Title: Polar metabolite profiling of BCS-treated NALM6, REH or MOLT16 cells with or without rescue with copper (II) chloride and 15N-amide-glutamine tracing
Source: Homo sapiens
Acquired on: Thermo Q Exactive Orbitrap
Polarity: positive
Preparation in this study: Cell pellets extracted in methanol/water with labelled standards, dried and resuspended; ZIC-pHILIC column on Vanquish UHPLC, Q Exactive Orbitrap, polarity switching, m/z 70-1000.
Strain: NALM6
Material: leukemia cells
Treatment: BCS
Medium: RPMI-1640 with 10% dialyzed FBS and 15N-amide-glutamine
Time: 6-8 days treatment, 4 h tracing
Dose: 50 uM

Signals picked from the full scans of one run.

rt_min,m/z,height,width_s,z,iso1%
10.68,145.050,1.0e5,13,-,-
10.68,223.075,9.2e4,12,-,-
10.68,143.040,6.1e4,22,-,-
10.68,155.082,5.9e4,27,-,-
10.68,155.107,5.7e4,21,-,-
10.70,347.057,3.5e5,21,-,-
10.70,390.102,2.1e5,19,-,-
10.70,342.101,1.2e5,53,-,-
10.70,230.077,8.2e4,7,-,-
10.70,198.040,7.8e4,37,-,-
10.70,433.094,7.3e4,30,-,-
10.70,124.039,7.2e4,21,-,-
10.70,128.071,7.1e4,166,-,-
10.70,82.014,6.8e4,36,-,-
10.70,416.965,6.6e4,15,-,-
10.70,202.180,6.4e4,19,-,-
10.73,595.202,5.8e5,13,1,28
10.73,598.000,4.5e5,31,-,-
10.73,339.101,2.7e5,41,-,-
10.73,312.091,1.3e5,45,-,-
10.73,431.078,7.3e4,22,-,-
10.73,442.098,6.1e4,15,-,-
10.73,361.134,5.7e4,18,-,-
10.75,295.076,5.2e5,13,-,-
10.75,317.046,2.0e5,22,-,-
10.75,383.118,8.3e4,7,-,-
10.75,119.090,8.2e4,31,-,-
10.75,667.120,7.4e4,7,-,-
10.75,467.114,6.2e4,16,-,-
10.75,279.070,5.7e4,9,-,-
10.78,214.032,1.8e5,51,-,-
10.80,306.081,5.0e5,28,1,11
10.80,203.053,2.4e5,12,-,-
10.80,289.066,1.2e5,33,-,-
10.80,302.242,8.1e4,28,-,-
10.80,599.995,8.0e4,16,-,-
10.80,244.078,7.1e4,6,-,-
10.80,326.106,6.7e4,9,-,-
10.80,214.180,6.5e4,25,-,-
10.80,95.060,6.0e4,10,-,-
10.83,101.071,3.5e5,167,-,-
10.83,447.066,1.5e5,12,-,-
10.83,408.112,1.4e5,66,-,-
10.83,150.998,1.3e5,15,-,-
10.83,478.061,9.9e4,12,-,-
10.83,602.955,8.8e4,18,-,-
10.83,358.075,8.6e4,36,-,-
10.83,324.057,6.8e4,21,-,-
10.83,144.138,6.0e4,40,-,-
10.85,369.052,4.4e5,15,1,15
10.85,389.129,3.4e5,13,1,15
10.85,342.041,2.4e5,40,-,-
10.85,313.028,2.3e5,16,-,-
10.85,360.054,2.0e5,44,-,-
10.85,599.003,1.2e5,28,-,-
10.85,261.021,1.0e5,9,-,-
10.85,142.948,9.9e4,15,-,-
10.85,571.197,8.2e4,15,-,-
10.85,448.063,7.4e4,6,-,-
10.85,231.030,7.0e4,15,-,-
10.85,222.982,6.3e4,10,-,-
10.85,230.175,5.9e4,13,-,-
10.88,285.071,1.0e5,31,-,-
10.88,448.106,8.6e4,15,-,-
10.88,125.038,7.5e4,28,-,-
10.88,297.133,5.8e4,13,-,-
10.90,346.075,1.3e5,33,-,-
10.90,277.054,1.3e5,19,-,-
10.90,299.036,1.1e5,13,-,-
10.90,467.100,8.8e4,16,-,-
10.90,260.037,6.3e4,9,-,-
10.93,362.069,1.4e5,95,-,-
10.93,161.056,1.4e5,22,-,-
10.93,299.170,1.0e5,68,-,-
10.93,322.111,8.0e4,13,-,-
10.95,484.129,3.5e5,25,1,20
10.95,243.060,1.1e5,28,-,-
10.95,363.102,8.3e4,21,-,-
10.95,457.303,8.0e4,106,-,-
10.95,385.084,5.6e4,7,-,-
10.97,345.041,1.6e5,18,-,-
10.97,318.091,8.9e4,18,-,-
11.00,167.082,2.2e5,150,-,-
11.00,482.996,1.4e5,7,-,-
11.00,414.949,1.2e5,6,-,-
11.00,268.966,1.0e5,49,-,-
11.00,160.133,8.2e4,486,-,-
11.00,315.081,6.5e4,65,-,-
11.02,236.076,5.8e5,19,-,-
11.02,252.992,5.6e5,13,-,-
11.02,385.036,2.6e5,15,-,-
11.02,167.034,1.1e5,81,-,-
11.02,410.121,1.1e5,19,-,-
11.02,389.079,9.4e4,15,-,-
11.02,392.968,8.6e4,12,-,-
11.02,259.044,8.6e4,21,-,-
11.02,326.047,7.0e4,13,-,-
11.02,182.045,6.7e4,15,-,-
11.02,243.049,6.3e4,18,-,-
11.05,363.054,4.5e5,16,-,-
